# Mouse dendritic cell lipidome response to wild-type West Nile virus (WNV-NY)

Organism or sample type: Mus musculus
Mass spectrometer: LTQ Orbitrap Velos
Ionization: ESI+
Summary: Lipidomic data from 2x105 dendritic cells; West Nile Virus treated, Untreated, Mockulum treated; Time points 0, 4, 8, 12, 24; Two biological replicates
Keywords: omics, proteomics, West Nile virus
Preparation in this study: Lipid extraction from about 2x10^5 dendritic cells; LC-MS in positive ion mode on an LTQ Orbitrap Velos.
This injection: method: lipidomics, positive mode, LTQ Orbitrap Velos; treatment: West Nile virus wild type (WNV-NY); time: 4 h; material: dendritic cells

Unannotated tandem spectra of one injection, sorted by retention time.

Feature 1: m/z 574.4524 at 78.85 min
128.1327  100
447.5073  70
556.6594  62
557.6290  46
434.0094  40
514.5488  16
539.5817  15
512.5762  14
497.1646  12
185.1031  12
457.1778  12
532.9341  11
400.3674  11
544.0932  10
310.6700  10
516.4517  10
283.2761  10
392.3291  10

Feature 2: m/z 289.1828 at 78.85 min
174.9159  100
172.9730  74
116.9101  25
106.0873  18
121.0295  13
144.9424  12
98.9850  12
132.9048  9
162.9758  9
173.9737  9
229.0358  7
224.9668  7
175.9316  6
107.0910  5
270.2823  4
144.1132  4
281.7558  4
125.9597  4

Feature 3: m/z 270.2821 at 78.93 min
158.1868  100
252.1964  24
210.2403  8
253.2374  6
228.1912  4
234.2982  3
168.1236  3
196.1914  3
192.2124  2
158.8137  2
212.1095  2
226.2723  2
170.1748  2
154.0407  2
126.1459  2
97.0729  1
138.9260  1
255.2695  1

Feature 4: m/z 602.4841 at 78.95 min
584.3984  100
585.5390  73
156.1559  21
566.3823  16
526.3120  15
542.4550  14
567.4615  13
515.3668  13
414.3757  11
469.3666  11
476.7325  10
439.4810  10
292.0846  10
283.1019  10
394.3126  9
547.4147  8
514.3747  8
420.4957  8

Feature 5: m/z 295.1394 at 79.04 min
277.1463  100
234.9670  26
278.3123  24
263.2474  22
259.3243  22
253.0722  21
237.0997  18
207.1519  13
236.0200  11
249.2837  10
219.1707  9
251.9054  8
179.1716  7
233.1935  7
193.2499  7
268.1458  6
225.2531  6
245.2945  5

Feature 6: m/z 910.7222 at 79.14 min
892.9019  100
850.7386  42
874.8345  39
897.9277  32
724.6360  31
741.1600  25
407.4401  20
831.5875  19
546.8700  18
636.7097  17
678.5629  15
868.0536  15
576.4413  14
267.1912  14
893.5762  11
547.4749  8
526.4645  8
627.3793  7

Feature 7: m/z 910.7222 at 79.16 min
892.8478  100
309.3643  27
883.3572  26
654.9270  20
701.5221  18
850.9907  17
563.5100  17
552.7491  16
841.8881  15
611.4336  14
851.8303  14
852.5999  13
687.4346  12
685.3402  11
197.2200  11
838.9847  9
884.3315  8
643.0245  7

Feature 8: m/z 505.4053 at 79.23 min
487.4894  100
488.5576  49
447.2835  18
445.4369  16
446.2397  14
478.2488  12
347.2554  8
259.2298  8
469.4613  7
405.4554  7
263.2921  6
489.4137  6
223.2440  6
269.2451  6
225.1945  6
463.4335  6
267.1653  5
111.1139  5

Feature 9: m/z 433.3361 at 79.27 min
289.0715  100
275.1109  82
127.0707  68
141.1207  63
85.0970  43
293.1272  29
320.9296  28
307.1641  26
148.9732  18
323.0150  16
99.1361  16
415.4296  12
433.3356  12
377.2004  7
416.3694  6
210.9668  4
323.9618  4
279.2094  4

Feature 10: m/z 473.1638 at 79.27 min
195.0379  100
237.0846  34
116.9692  20
315.2579  6
111.8892  6
154.9882  6
308.3628  5
90.9247  5
120.9814  4

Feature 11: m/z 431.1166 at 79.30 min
98.9852  100
208.9550  27
316.9295  11
210.9517  10
413.0796  6
361.0296  6
195.0372  4
311.2980  3
318.0960  2
266.9899  2
266.7498  2
197.8389  2
149.8610  2
427.8925  2
143.9330  2

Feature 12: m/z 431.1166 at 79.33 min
320.9156  100
237.0586  84
318.8960  67
413.3315  63
343.0625  22
414.3337  18
375.2148  14
412.3985  12
208.9106  11
210.9528  9
371.2299  7
311.2281  6
321.8462  5
341.0180  5
403.3011  4
307.2454  4
396.3926  4
394.4605  3

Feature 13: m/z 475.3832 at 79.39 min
457.4564  100
141.1422  69
289.1102  68
303.0601  49
419.1998  43
317.1578  34
307.2140  28
169.1426  22
335.3290  22
321.2166  21
416.3231  20
195.1266  17
458.3642  17
401.4723  15
148.9619  15
99.0847  15
239.1410  12
197.1807  12

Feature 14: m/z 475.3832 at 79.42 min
289.1618  100
317.2359  89
303.1526  89
307.2435  83
457.4676  67
99.1260  57
141.1882  54
335.2639  46
321.1891  40
155.1292  40
85.0959  35
419.2216  34
458.3399  29
149.0658  24
439.2802  24
235.1595  23
433.3940  19
113.0974  17

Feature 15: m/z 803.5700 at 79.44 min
219.1823  100
786.7775  38
220.2107  37
785.9585  30
221.1901  23
785.0831  19
709.3857  15
561.4462  10
710.2244  10
585.7877  9
768.6718  9
725.4247  7
203.1619  7
609.3577  7
423.1730  7
631.8151  7
337.2564  6
553.9031  6

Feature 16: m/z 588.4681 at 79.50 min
570.4687  100
571.4293  65
142.1282  63
530.3500  22
552.4655  14
580.3875  13
528.7314  12
458.3101  12
307.3573  9
544.3717  9
545.5963  8
289.9612  8
227.0388  7
261.1514  7
547.1874  7
525.4595  7
456.4479  7
425.1780  6

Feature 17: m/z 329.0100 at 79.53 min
98.9852  100
195.0379  97
268.2659  23
174.9939  17
268.9526  14
311.0000  11
176.9911  10
116.9691  9
329.0117  7
252.9981  4
251.0043  2
187.1157  2
255.2238  2
288.0790  2
219.1267  2
184.8565  2
136.8931  2
116.0588  1

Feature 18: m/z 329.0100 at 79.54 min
252.9156  100
311.0244  72
251.0242  68
268.2851  29
194.9887  17
175.0440  13
269.3009  7
311.7643  6
217.1270  5
255.2214  5
215.1727  4
237.2231  3
253.7396  3
281.1892  3
286.2327  2
297.0828  2
258.8958  2
265.0378  2

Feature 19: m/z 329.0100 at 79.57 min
252.9392  100
250.9220  48
310.9527  45
174.9899  7
269.2538  7
312.0416  6
177.0390  6
237.1814  4
197.0391  3
195.1277  2
287.1362  2
239.1962  2
286.1519  2
149.1641  2
169.0780  2
201.1931  2
185.0776  2
241.0544  1

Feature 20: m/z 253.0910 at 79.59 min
193.0707  100
210.9677  71
235.1818  55
195.0979  18
217.1814  15
151.0694  13
197.2003  13
221.1433  10
207.1574  9
236.2410  7
169.0310  5
133.1573  4
165.2137  4
225.1534  4
177.1272  4
174.9907  4
210.0117  4
109.1077  3

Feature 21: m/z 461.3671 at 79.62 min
289.1035  100
303.1520  75
141.1006  75
155.1039  57
307.2051  40
85.1166  33
321.2366  32
148.9820  11
443.4616  9
113.0586  8
167.1147  4
444.3750  2
440.8443  2
401.4670  2
313.2322  2
303.9099  1
365.3329  1
405.1024  1

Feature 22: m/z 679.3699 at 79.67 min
661.5508  100
662.5857  89
441.4326  23
607.5551  23
603.3362  22
423.4052  21
623.4841  15
605.2855  14
503.5046  14
387.3514  11
645.6385  11
651.4229  10
485.1820  10
413.4507  10
417.3472  10
619.3221  9
550.0240  9
265.1651  9

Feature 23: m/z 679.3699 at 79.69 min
662.5366  100
661.4735  47
509.4411  22
619.4737  17
592.0327  15
621.4993  15
397.3249  14
550.4617  13
595.8912  13
473.4387  12
493.5299  11
481.7179  11
625.7489  10
671.2531  10
535.6393  10
431.2764  10
645.4257  10
549.4541  10

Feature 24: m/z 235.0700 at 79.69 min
193.0222  100
157.0008  37
235.0699  28
175.0117  8
108.9276  5
132.9641  5
128.9693  5
116.9691  3
130.9849  2
179.1087  1
114.9532  1

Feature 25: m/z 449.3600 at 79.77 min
291.1135  100
290.1713  72
141.0795  71
142.0830  63
289.1381  41
308.1684  34
309.2175  32
85.0801  29
99.1209  26
431.3530  22
86.0665  17
432.2760  14
307.2491  12
389.2303  8
149.0323  7
393.2590  5
83.1103  4
405.4093  4

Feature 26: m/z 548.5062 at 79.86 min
530.5636  100
531.5682  59
475.3706  19
512.4568  18
488.4570  14
419.1233  13
462.5260  10
311.3248  9
518.3786  8
345.0849  8
282.1785  8
471.3356  7
532.4990  7
539.4517  7
503.3821  7
513.4240  6
495.0200  6
278.3006  6

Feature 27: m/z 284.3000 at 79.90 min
267.2869  100
249.2265  36
256.2760  30
158.0979  28
266.1948  26
224.2041  8
222.9963  7
170.1987  6
172.2112  6
228.2017  5
150.0980  4
139.1655  4
127.0348  3
248.3021  3
186.1775  3
165.2014  3
238.1791  2
164.1890  2

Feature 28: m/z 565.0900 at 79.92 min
509.2208  100
371.0308  71
547.5930  35
335.2183  28
548.5550  19
271.2531  14
281.2052  8
279.2208  8
505.5986  5
510.1690  5
453.2206  5
377.4212  5
311.2435  5
546.4088  5
310.3471  4
507.3740  4
215.1004  4
239.2679  3

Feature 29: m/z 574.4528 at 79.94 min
128.0424  100
556.4106  79
557.4116  72
514.3796  27
447.4197  22
513.6794  19
461.3839  19
516.2087  17
142.1233  13
420.4561  13
386.2529  12
383.3115  10
416.2748  9
565.6366  9
311.3272  9
433.3287  8
245.1523  8
443.5222  8

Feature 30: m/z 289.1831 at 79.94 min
172.9732  100
174.9161  89
229.0368  23
116.9103  19
162.9750  19
106.0876  14
224.9674  12
144.9417  11
121.0298  11
125.0012  10
190.9829  9
226.9634  8
175.9315  8
98.9855  8
271.2093  8
173.9744  7
160.9781  6
107.0910  5

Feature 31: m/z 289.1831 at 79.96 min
271.1332  100
228.9517  85
230.0042  23
243.2624  17
245.2566  11
261.1828  11
280.6880  10
172.9629  9
205.1220  9
197.9524  8
106.1300  8
191.2144  8
224.9330  8
246.9115  6
220.9949  6
107.0823  5
254.1976  5
286.0298  5

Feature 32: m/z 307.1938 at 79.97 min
149.0247  100
121.0295  96
213.0565  44
128.8553  7
251.2921  6
297.9456  6
160.8385  6
241.1438  6
119.1280  5

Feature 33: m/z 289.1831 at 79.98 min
271.2849  100
228.9491  52
231.0989  21
183.1838  11
191.0456  11
261.1914  10
230.1034  9
245.1668  9
161.2022  8
114.0916  8
272.0941  7
225.2813  6
254.3022  6
121.1089  6
244.1998  6
149.0829  5
171.0454  5
205.0778  5

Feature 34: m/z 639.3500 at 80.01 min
583.2171  100
582.3781  32
621.6389  30
622.5457  24
620.7845  16
283.2595  14
387.1329  10
604.6085  10
583.8854  9
603.7523  6
565.9949  5
328.8235  5
311.2954  5
411.1507  5
527.3965  4
433.1975  4
581.4595  4
563.1220  4

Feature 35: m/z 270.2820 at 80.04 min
158.0994  100
252.1721  19
253.2024  11
210.2323  8
225.2082  3
212.2190  3
97.0984  2
197.1227  2
187.0845  2
224.1117  2
184.0429  2
228.1645  2
154.2004  2
144.1050  1
226.2701  1
195.0852  1
196.1131  1
242.2438  1

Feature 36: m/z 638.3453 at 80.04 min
582.2511  100
526.1882  28
581.2479  13
393.0887  8
394.0925  7
525.1859  6
337.0288  3
311.2970  3
385.3519  3
585.1342  3
545.2579  2
230.7856  2
241.2712  2
444.2188  2
235.1736  2
131.9165  2
162.0099  2
126.1440  2

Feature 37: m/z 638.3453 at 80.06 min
582.2504  100
621.5201  17
581.2966  16
620.6334  8
583.3513  6
526.2137  3
311.3575  2
537.2750  2
619.6266  2
603.6702  1
525.1924  1
527.8544  1

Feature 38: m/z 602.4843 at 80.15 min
584.5043  100
585.5154  95
155.9433  32
142.1646  19
555.4619  19
525.2786  13
542.5477  13
291.9708  12
545.2540  11
575.6119  10
533.6619  10
544.3995  10
495.9526  10
543.5540  9
529.7099  9
557.9478  9
562.3162  9
491.6976  8

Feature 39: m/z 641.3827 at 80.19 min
623.3508  100
624.4675  54
194.9731  43
581.4118  20
583.5048  16
511.2087  14
564.5750  13
606.5603  12
413.2308  9
541.2697  8
607.6161  8
631.6221  8
585.3679  7
469.4338  6
227.1705  6
205.1087  6
342.6749  5
451.4261  5

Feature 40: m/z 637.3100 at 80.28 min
581.2482  100
637.3107  37
525.1846  16
393.0895  5

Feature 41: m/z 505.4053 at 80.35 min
487.4282  100
488.3687  96
235.1739  22
445.3560  18
283.2046  17
478.2202  15
227.2110  15
455.6703  14
137.1593  14
221.1491  14
449.2703  14
281.1406  12
446.2080  11
123.0829  11
239.2341  11
189.1435  10
393.3279  9
348.3882  9

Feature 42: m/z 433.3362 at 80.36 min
275.1120  100
289.1633  74
141.0857  73
127.0528  55
293.1409  35
85.0457  34
307.1282  27
149.0153  20
320.9823  16
415.2701  16
99.0739  15
416.2178  13
322.8349  10
288.2972  5
377.1326  5
321.7635  4
210.9842  3
319.0408  3

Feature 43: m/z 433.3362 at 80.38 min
275.0360  100
289.1616  94
141.0873  65
127.0547  62
85.0785  45
293.1942  38
320.9313  28
148.9411  26
322.9796  24
307.2311  23
416.3037  18
99.1199  15
415.3345  11
377.2206  7
318.9843  6
389.1972  3
397.4016  3
345.1611  3

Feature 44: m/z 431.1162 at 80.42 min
98.9852  100
208.9552  21
210.9518  12
361.0287  8
316.9297  7
413.0792  6
195.0362  4
320.9230  3
311.2958  3
174.0856  2
386.9859  1
90.0907  1

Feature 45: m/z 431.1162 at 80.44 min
320.8585  100
237.0160  52
318.8923  50
413.0848  39
342.9286  19
342.0522  12
371.1700  11
321.8286  8
208.9277  8
414.1007  6
307.1512  6
375.1880  5
289.1940  4
210.9943  3
364.8529  3
141.0394  3
178.9455  3
319.7777  3

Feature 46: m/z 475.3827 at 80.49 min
457.3925  100
141.1058  77
289.1191  69
458.2407  60
317.2023  59
303.1712  54
169.1799  52
321.2253  47
99.0913  46
433.9893  28
419.3494  26
459.1501  23
335.2409  23
387.4368  20
363.2166  16
385.3926  14
183.1997  14
149.0487  13

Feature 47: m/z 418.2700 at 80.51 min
400.1724  100
401.3029  87
362.1772  57
358.1844  51
382.2404  34
237.1033  28
251.1258  27
360.3039  18
191.0578  17
182.1927  16
390.3455  14
372.1296  13
137.0968  12
232.1250  12
305.1111  12
376.3106  12
388.1577  11
259.1160  10

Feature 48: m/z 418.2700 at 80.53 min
400.2779  100
401.3266  59
358.3429  52
165.1270  42
166.0721  39
251.1303  35
236.8299  25
362.2175  21
117.1216  17
173.0372  17
402.3727  17
359.1528  16
388.3086  15
376.3370  15
408.8977  14
360.1992  13
191.2454  12
382.3798  12

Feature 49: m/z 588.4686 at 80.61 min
570.3649  100
142.1294  69
571.3607  60
553.2205  51
128.1066  21
518.7761  14
235.2078  14
237.0358  13
318.2159  13
543.3805  13
530.3018  11
417.3992  11
500.3318  11
528.4283  9
458.2583  9
420.2194  8
572.2508  8
447.8089  8

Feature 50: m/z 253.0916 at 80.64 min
192.9917  100
235.1860  68
211.0673  56
195.0554  34
221.2615  18
197.2033  13
151.0991  12
169.0427  10
177.0698  9
236.2650  8
175.0401  8
217.1935  5
207.1680  5
203.1917  5
191.1240  5
179.1436  5
225.1267  4
133.0679  4

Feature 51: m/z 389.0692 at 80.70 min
371.1696  100
372.3049  61
329.1712  13
310.9406  10
325.3096  9
248.2047  8
353.2148  8
362.0923  7
373.4118  6
314.2961  5
269.0252  5
345.3819  5
331.1796  4
369.3472  4
290.3358  4
277.1824  4
244.1767  4
113.0756  3

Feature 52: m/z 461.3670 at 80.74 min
289.1369  100
141.0684  81
303.2111  79
155.0667  57
307.1655  50
99.0738  41
321.2960  31
85.0759  30
443.3096  12
148.9803  12
302.3554  9
113.1471  6
425.2034  5
167.0528  5
320.6954  5
97.0994  4
444.4740  3
303.8976  2

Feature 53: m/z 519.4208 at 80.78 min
501.5112  100
503.2541  59
502.4283  42
484.3921  18
459.3857  13
283.3123  13
233.2807  12
297.7635  11
369.3123  10
215.2598  10
239.1241  9
511.0251  9
377.3496  9
462.5448  9
463.4633  9
333.0660  8
293.2863  8
483.3930  7

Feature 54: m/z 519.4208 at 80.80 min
501.5336  100
502.5244  54
503.3137  29
241.1888  26
311.3010  25
329.2039  16
510.9994  16
445.3501  15
255.1073  13
503.9947  12
297.1890  12
497.5304  12
443.3013  11
487.4991  11
382.1119  10
477.4666  10
227.2711  10
421.3366  9

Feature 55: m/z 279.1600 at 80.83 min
205.1708  100
261.2755  93
149.0453  53
223.1415  44
237.1436  25
221.1723  22
243.1163  21
219.1079  18
107.0788  18
251.2064  16
262.2437  16
247.0868  15
167.1267  14
163.1438  12
143.1551  11
233.2819  11
123.1603  9
238.1106  9

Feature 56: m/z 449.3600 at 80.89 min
291.1361  100
290.1290  83
141.0683  80
142.1174  72
308.1535  40
309.2538  37
289.1116  31
431.3071  31
143.1353  16
148.9785  7
389.1894  6
150.0168  6
432.3482  4
307.3289  4
417.2845  4
151.1375  4
393.2210  4
295.3152  3

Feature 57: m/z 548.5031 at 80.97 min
530.5341  100
475.5205  60
532.2057  55
531.4399  51
311.2679  27
312.3396  23
460.2950  22
325.8531  21
474.6980  15
434.4195  14
223.1923  14
491.1088  13
259.2601  12
386.3638  11
472.8786  11
461.3003  10
517.7305  10
419.3060  10

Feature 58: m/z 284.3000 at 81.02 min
267.2214  100
256.2726  46
158.1346  43
249.2611  39
266.2200  35
222.9981  11
172.1245  8
224.0861  7
242.2142  5
170.1993  4
142.1557  4
185.1259  4
153.1793  3
125.1014  3
225.0008  3
228.2630  3
213.2268  3
151.1460  2

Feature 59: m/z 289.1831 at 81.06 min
172.9731  100
174.9159  93
229.0359  24
144.9418  14
224.9694  13
106.0869  12
121.0295  11
116.9100  11
98.9855  10
125.0009  9
160.9767  9
173.9762  9
190.9836  9
162.9749  8
226.9660  8
174.9718  8
271.2098  6
164.9092  6

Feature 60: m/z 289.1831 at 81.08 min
229.0230  100
261.2545  13
230.0215  13
121.1094  11
243.2531  9
219.0092  8
212.9989  8
183.1771  8
165.1783  7
253.3157  7
139.1605  6
191.2191  6
201.1776  5
217.2717  5
257.2018  5
235.1529  5
269.7386  5
189.1758  4
